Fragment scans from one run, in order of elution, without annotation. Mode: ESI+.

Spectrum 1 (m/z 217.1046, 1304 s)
80.947:31
80.985:2
82.943:7
87.968:16
87.992:1
93.966:16
111.870:29
128.935:12
187.030:27
214.794:2
217.105:100

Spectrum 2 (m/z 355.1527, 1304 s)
63.926:9
76.023:19
85.013:66
85.037:8
90.977:89
127.870:9
142.937:100
144.893:7
144.933:37
147.113:17
178.096:11
208.188:23
220.930:13
221.075:13
323.183:12
326.343:12
330.205:25
355.150:26

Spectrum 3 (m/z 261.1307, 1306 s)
81.017:10
94.025:9
96.936:3
136.970:9
137.001:1
146.912:4
178.076:1
200.199:13
239.869:1
261.130:100

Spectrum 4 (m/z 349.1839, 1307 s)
62.962:8
63.004:1
82.945:8
121.064:5
121.112:1
136.921:5
277.195:2
308.197:12
319.225:6
319.274:1
349.182:100

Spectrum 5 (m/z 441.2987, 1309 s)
60.080:4
69.068:4
85.098:6
89.059:3
90.976:3
189.019:6
220.932:7
238.900:4
249.217:2
275.166:4
315.157:21
358.301:4
359.305:5
367.808:7
374.117:3
377.215:2
409.170:7
441.299:100

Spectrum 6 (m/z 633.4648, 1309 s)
105.030:25
142.855:22
158.961:78
175.133:24
180.090:44
188.103:56
210.066:32
210.105:76
226.951:100
228.182:21
283.259:39
289.161:22
350.909:29
361.196:32
362.922:60
374.987:24
505.410:37
629.050:24

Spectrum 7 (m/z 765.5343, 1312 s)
80.948:3
184.073:8
235.905:5
246.216:7
286.171:5
330.278:3
357.146:7
425.133:10
438.772:4
463.364:4
561.129:3
595.383:4
595.405:4
620.507:3
631.105:5
642.003:3
665.713:3
765.532:100

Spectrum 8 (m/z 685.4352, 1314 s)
74.060:5
90.974:2
147.063:2
293.211:2
340.778:2
417.233:2
431.082:2
509.347:2
517.270:2
518.339:2
523.472:2
531.434:2
540.112:1
643.407:2
651.504:1
651.961:2
659.382:4
685.435:100

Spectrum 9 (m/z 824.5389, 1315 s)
74.097:8
81.029:4
146.980:5
292.178:4
357.205:5
373.446:4
406.248:5
415.160:4
507.331:8
556.372:5
567.356:4
621.088:4
691.290:5
756.549:100
757.553:56
758.556:12
786.214:7
824.547:21

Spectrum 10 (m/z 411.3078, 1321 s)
99.048:6
145.086:3
163.014:9
171.004:10
189.019:6
217.241:1
255.215:2
302.143:4
303.794:2
309.205:2
324.189:8
344.191:2
346.327:1
366.799:2
375.978:3
380.206:3
404.089:3
411.306:100

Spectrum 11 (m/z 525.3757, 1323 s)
80.023:16
86.102:9
90.976:11
132.046:9
142.935:20
217.194:19
222.120:9
262.905:9
283.171:9
293.208:11
295.187:36
309.200:15
318.791:12
324.227:9
337.197:11
353.232:27
383.230:21
525.370:100

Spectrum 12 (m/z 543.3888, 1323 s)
72.053:10
80.947:6
90.977:6
111.082:8
226.946:8
274.938:7
295.835:7
313.213:7
338.843:5
357.144:7
381.262:4
395.220:7
419.826:10
427.239:5
441.795:6
493.686:6
512.376:4
543.391:100

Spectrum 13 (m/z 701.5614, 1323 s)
73.064:19
89.059:19
89.069:17
184.075:29
212.174:33
226.954:20
351.224:21
425.354:15
430.909:20
459.293:16
499.159:14
566.875:26
613.046:14
635.121:19
643.556:19
649.922:17
684.706:15
701.552:100

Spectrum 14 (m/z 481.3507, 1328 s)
71.048:1
90.064:1
139.146:1
149.016:1
153.051:1
221.081:1
275.278:1
317.800:1
357.145:2
413.263:1
441.294:1
451.338:1
465.374:1
479.577:1
481.350:100

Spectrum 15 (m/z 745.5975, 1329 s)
101.059:6
241.159:5
343.891:4
382.851:7
384.231:4
415.865:10
433.181:5
457.182:4
499.333:4
519.325:4
601.333:3
604.546:7
614.724:4
644.432:7
703.513:6
731.515:4
739.868:4
745.605:100

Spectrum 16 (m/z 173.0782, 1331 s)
69.025:4
97.993:11
133.073:54
133.111:6
142.119:8
144.979:17
146.086:100
146.135:10
161.118:43
161.151:5

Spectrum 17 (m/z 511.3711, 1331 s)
64.975:13
70.074:21
80.948:27
109.999:19
112.075:23
220.932:19
249.911:11
257.245:13
281.223:17
322.183:19
357.146:30
358.146:15
417.284:19
437.297:15
443.348:14
479.332:15
480.356:12
511.369:100

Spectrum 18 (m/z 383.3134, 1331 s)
67.052:13
67.075:1
67.088:1
90.935:1
97.098:5
119.080:2
167.176:5
173.078:5
186.986:5
195.095:7
203.910:4
273.023:3
317.206:7
353.672:1
354.315:2
366.227:3
366.248:5
383.312:100

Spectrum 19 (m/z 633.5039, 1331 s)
67.015:16
133.083:19
211.089:30
226.951:100
267.175:19
362.923:31
405.300:11
473.152:16
475.228:17
486.132:23
538.623:11
549.083:24
567.326:13
587.407:17
603.711:23
604.445:25
606.433:26
622.180:18

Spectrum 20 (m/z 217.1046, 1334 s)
70.065:48
70.105:5
80.947:60
89.077:31
90.976:100
91.017:5
102.093:2
102.874:6
135.106:51
135.924:11
217.103:70

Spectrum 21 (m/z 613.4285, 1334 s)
89.058:4
133.085:3
161.131:2
176.921:3
191.105:3
256.229:2
283.265:3
322.883:2
340.935:3
357.063:1
413.211:3
415.253:5
461.677:2
552.340:2
556.483:2
592.687:3
598.121:1
613.428:100

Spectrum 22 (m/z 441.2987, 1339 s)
82.944:4
90.978:8
97.028:2
105.067:12
124.086:5
159.043:5
182.894:13
184.888:9
248.881:3
279.797:7
306.882:6
314.209:4
321.893:8
323.181:4
337.329:3
367.278:3
369.789:5
441.299:100

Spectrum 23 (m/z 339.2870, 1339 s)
65.988:4
71.085:98
73.072:12
80.946:100
87.042:4
87.122:12
88.924:9
90.975:27
93.089:9
101.059:73
111.081:53
111.111:3
163.113:52
181.892:37
185.191:11
232.864:4
339.284:83

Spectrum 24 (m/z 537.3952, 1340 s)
68.994:14
97.100:17
124.044:6
129.987:15
200.952:9
207.133:12
265.153:10
265.961:7
310.134:8
319.221:9
327.197:8
341.229:7
363.247:12
393.192:8
403.814:8
429.962:10
435.339:9
537.394:100

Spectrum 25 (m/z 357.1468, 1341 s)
90.977:86
179.067:4
181.812:4
220.932:82
220.987:6
221.013:3
226.860:42
240.230:66
240.289:3
288.115:18
288.130:8
288.156:3
291.245:9
313.198:8
316.148:32
316.185:5
327.224:36
357.145:100

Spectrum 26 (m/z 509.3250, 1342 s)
99.118:39
117.089:69
157.084:52
214.897:35
220.936:67
226.949:77
237.220:46
243.206:38
280.199:46
281.161:62
320.862:62
357.146:100
359.134:37
411.205:46
441.366:36
442.379:36
470.281:39
477.350:39

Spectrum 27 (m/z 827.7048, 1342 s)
124.012:6
149.131:7
184.071:13
339.176:7
422.879:5
432.280:4
439.798:4
451.201:8
493.888:6
505.410:4
587.515:5
624.845:9
654.394:6
667.439:4
744.904:4
771.493:16
783.541:6
827.708:100

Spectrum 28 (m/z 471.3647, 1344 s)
83.082:3
197.149:2
203.066:3
207.101:6
208.102:6
217.194:3
217.222:1
220.932:2
239.121:4
269.128:3
310.171:2
337.190:2
351.127:3
429.255:2
439.799:2
440.930:1
441.785:2
471.365:100

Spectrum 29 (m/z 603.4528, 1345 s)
131.044:4
177.926:4
216.920:4
221.075:3
221.112:3
244.907:4
259.168:3
279.223:4
333.170:6
343.904:3
349.195:7
361.268:13
370.779:3
402.805:3
433.360:5
451.194:4
583.368:6
603.446:100

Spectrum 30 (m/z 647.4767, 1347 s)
83.084:9
199.167:3
217.153:4
220.932:5
242.926:5
420.230:8
420.278:6
475.378:6
477.351:7
483.802:5
494.351:6
522.374:4
526.332:4
601.212:4
608.722:4
618.739:9
621.397:5
647.480:100

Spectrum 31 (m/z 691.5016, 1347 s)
81.070:9
211.148:5
233.172:6
323.160:6
354.895:9
357.145:7
409.261:8
416.872:5
417.290:5
469.833:8
486.865:6
516.297:6
615.465:8
619.473:7
625.304:5
661.434:6
676.921:8
691.497:100

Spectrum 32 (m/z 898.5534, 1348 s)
86.094:7
90.976:5
146.979:6
223.093:7
229.078:9
383.215:7
384.258:6
538.984:5
640.394:6
764.750:8
772.491:5
780.546:6
830.567:100
831.573:44
832.578:19
876.256:5
893.058:8
898.553:27

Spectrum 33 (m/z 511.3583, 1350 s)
85.064:17
90.977:13
96.016:15
101.058:19
127.149:16
133.086:9
177.110:12
220.211:9
261.151:10
276.870:10
314.184:11
329.162:10
385.169:9
408.311:25
446.189:9
481.359:15
495.380:33
511.363:100

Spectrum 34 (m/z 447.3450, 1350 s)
90.977:65
176.916:38
195.057:25
202.896:42
226.952:100
265.960:99
275.162:48
327.180:58
329.014:45
344.292:59
346.057:56
390.347:32
393.241:66
404.234:49
404.342:36
408.126:50
411.242:26
419.221:29

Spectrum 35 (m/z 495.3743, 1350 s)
80.947:22
82.071:13
89.062:19
97.099:12
111.116:16
125.050:22
183.059:12
217.116:13
226.948:16
246.805:13
252.130:14
273.792:17
363.796:13
365.280:14
381.267:13
421.306:14
456.312:14
495.379:100

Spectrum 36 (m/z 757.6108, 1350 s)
90.974:14
184.072:100
195.099:12
233.181:10
236.164:14
276.169:9
306.893:12
329.308:17
450.472:9
486.861:11
488.911:13
529.421:8
571.342:10
642.762:11
691.490:12
698.530:10
700.064:9
728.397:14

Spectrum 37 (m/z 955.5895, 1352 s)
226.951:3
233.176:2
338.709:3
512.216:1
538.804:1
566.891:1
623.990:1
661.374:1
724.494:1
744.846:1
754.097:1
759.396:3
820.716:1
830.573:1
888.640:1
910.400:1
944.226:2
955.588:100

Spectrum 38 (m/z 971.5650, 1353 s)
87.043:5
147.114:6
199.128:2
226.953:6
265.172:2
409.331:3
463.191:2
658.432:2
683.737:4
702.857:4
768.728:4
805.066:3
818.666:2
830.567:3
858.566:3
867.572:2
885.699:4
971.564:100

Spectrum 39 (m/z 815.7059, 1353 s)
71.049:7
83.086:11
111.065:9
288.916:11
304.095:11
433.337:12
453.244:8
526.342:8
617.102:11
680.758:11
747.208:8
748.636:7
757.508:20
765.254:8
769.465:9
771.896:7
772.226:7
815.709:100

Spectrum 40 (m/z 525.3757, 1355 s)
139.074:8
193.118:5
194.126:4
267.155:6
295.186:7
309.864:4
323.217:6
325.226:7
329.902:4
353.231:10
354.233:5
357.184:7
419.258:5
425.318:4
479.297:5
479.367:6
495.201:4
525.375:100

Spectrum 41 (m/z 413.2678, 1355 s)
80.947:14
85.100:10
90.977:14
111.046:25
111.115:13
128.067:10
133.087:10
213.073:26
214.911:29
261.126:19
265.097:11
303.144:10
331.062:18
333.174:16
357.165:13
357.254:11
367.192:13
413.267:100

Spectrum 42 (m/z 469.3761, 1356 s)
90.977:89
107.967:76
129.985:25
191.103:40
200.948:52
288.825:55
307.881:39
316.800:100
318.790:34
329.171:42
345.180:45
356.807:22
387.338:15
394.158:16
408.788:34
425.301:49
439.318:27
453.423:25

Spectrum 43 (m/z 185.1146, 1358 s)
67.054:4
74.096:15
74.952:7
75.098:9
84.946:23
84.961:34
98.961:100
99.970:44
100.956:48
101.964:19
128.090:3
129.146:8
130.157:13
138.090:11
140.983:13
141.096:4
143.997:7
156.890:13

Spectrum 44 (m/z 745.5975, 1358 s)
80.949:6
101.094:4
102.913:3
158.961:7
213.185:6
264.112:7
276.231:5
281.248:5
302.179:4
315.144:6
345.150:9
462.372:6
477.350:5
503.410:5
605.550:6
609.131:6
613.432:6
745.594:100

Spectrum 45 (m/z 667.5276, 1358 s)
85.063:10
90.977:9
117.089:12
179.174:11
312.301:18
327.932:6
328.936:7
400.269:11
422.294:6
424.323:6
425.906:9
429.333:7
437.265:6
493.348:6
577.779:8
599.815:6
634.422:6
667.526:100

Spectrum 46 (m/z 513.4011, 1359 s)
80.950:6
156.977:14
208.137:6
255.118:6
256.894:8
259.962:6
262.916:12
281.137:8
311.960:10
345.239:5
353.828:7
379.783:12
385.264:5
401.906:5
414.303:10
483.340:7
496.377:6
513.407:100

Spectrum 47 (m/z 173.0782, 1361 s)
74.931:62
74.947:11
132.899:52
133.925:15
134.145:19
146.084:100
146.125:3

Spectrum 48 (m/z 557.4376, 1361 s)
89.057:21
133.091:13
218.922:9
227.815:3
282.903:18
283.703:6
295.151:6
303.342:7
344.874:3
345.910:9
370.935:3
408.338:6
481.689:10
483.243:11
501.113:12
513.096:8
541.469:7
557.431:100

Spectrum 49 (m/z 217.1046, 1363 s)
60.079:32
64.068:3
68.049:7
71.084:33
73.033:3
82.944:8
84.959:46
85.002:2
120.079:39
129.874:11
137.172:2
174.083:30
174.108:5
206.815:25
206.856:2
217.104:100

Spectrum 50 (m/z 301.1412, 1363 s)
84.960:65
85.062:51
87.077:18
97.990:49
110.098:96
160.116:100
160.176:5
178.101:4
204.019:10
256.004:37
271.149:20
296.205:8

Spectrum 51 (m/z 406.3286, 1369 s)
71.088:79
80.947:87
81.067:48
129.984:31
249.163:88
250.176:67
277.095:64
277.126:13
282.908:100
308.912:36
333.833:30
337.799:37
341.117:62
343.217:14
360.324:56
365.140:65
375.254:72
402.385:9

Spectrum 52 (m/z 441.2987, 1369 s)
90.977:92
95.085:24
158.962:34
215.140:36
227.089:32
238.906:43
274.799:68
282.933:19
303.031:24
303.995:49
315.153:30
324.816:89
331.864:32
338.846:54
339.970:24
358.306:29
435.876:22
441.293:100

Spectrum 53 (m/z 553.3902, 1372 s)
87.977:30
89.058:30
133.085:27
136.083:13
262.922:15
283.114:23
301.211:27
313.177:38
314.181:41
337.231:13
394.302:20
409.253:29
427.878:18
461.795:12
473.307:16
481.156:13
535.412:13
553.382:100

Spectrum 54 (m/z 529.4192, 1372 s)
73.030:98
171.141:71
247.856:68
294.871:76
309.166:45
313.213:41
314.859:29
334.842:39
353.215:26
360.088:28
392.806:44
455.365:36
469.900:54
476.749:27
479.109:34
484.328:37
493.283:27
529.424:100

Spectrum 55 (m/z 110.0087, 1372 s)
69.044:55
69.077:2
83.997:100
84.037:5
100.956:30
100.978:2

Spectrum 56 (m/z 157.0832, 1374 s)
63.002:78
63.036:7
72.936:100
72.984:49
74.930:34
74.951:5
86.019:21
86.073:2
87.960:65
88.012:29
88.035:4
92.005:12
96.960:35
116.975:32
117.001:7
118.023:30

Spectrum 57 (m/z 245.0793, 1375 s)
84.958:53
128.943:61
131.952:15
150.868:65
150.917:3
175.810:9
204.890:93
204.951:7
206.884:38
206.923:6
213.109:100
213.158:6
216.103:92
216.147:7

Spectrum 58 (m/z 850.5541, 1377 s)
226.954:33
358.781:27
468.769:24
505.187:17
508.715:25
542.423:16
574.775:28
577.508:21
578.772:27
584.677:39
612.691:15
638.664:17
707.636:55
747.615:38
782.562:100
783.563:33
784.587:35
786.677:15

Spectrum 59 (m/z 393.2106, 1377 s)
90.975:9
136.940:16
138.906:8
178.887:15
178.914:3
209.887:8
214.914:15
223.742:4
244.820:5
261.034:6
268.266:6
311.222:5
335.145:16
348.853:9
350.192:10
359.035:14
382.916:5
393.208:100

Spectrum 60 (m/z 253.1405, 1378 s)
76.927:17
96.961:68
108.853:7
133.875:8
133.924:69
133.988:6
141.141:10
141.899:68
141.922:16
146.020:12
154.030:73
154.084:6
167.067:69
170.906:71
170.924:66
178.069:18
178.952:100
183.007:29

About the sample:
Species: Homo sapiens
Acquired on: 6540 Q-TOF LC/MS
Preparation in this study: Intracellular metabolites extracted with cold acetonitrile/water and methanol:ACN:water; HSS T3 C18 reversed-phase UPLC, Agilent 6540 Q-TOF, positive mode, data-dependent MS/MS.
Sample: material: MAIT cells (CD161+ TCR Va7.2+), intracellular extract; time: 16 h; treatment: unstimulated control
Data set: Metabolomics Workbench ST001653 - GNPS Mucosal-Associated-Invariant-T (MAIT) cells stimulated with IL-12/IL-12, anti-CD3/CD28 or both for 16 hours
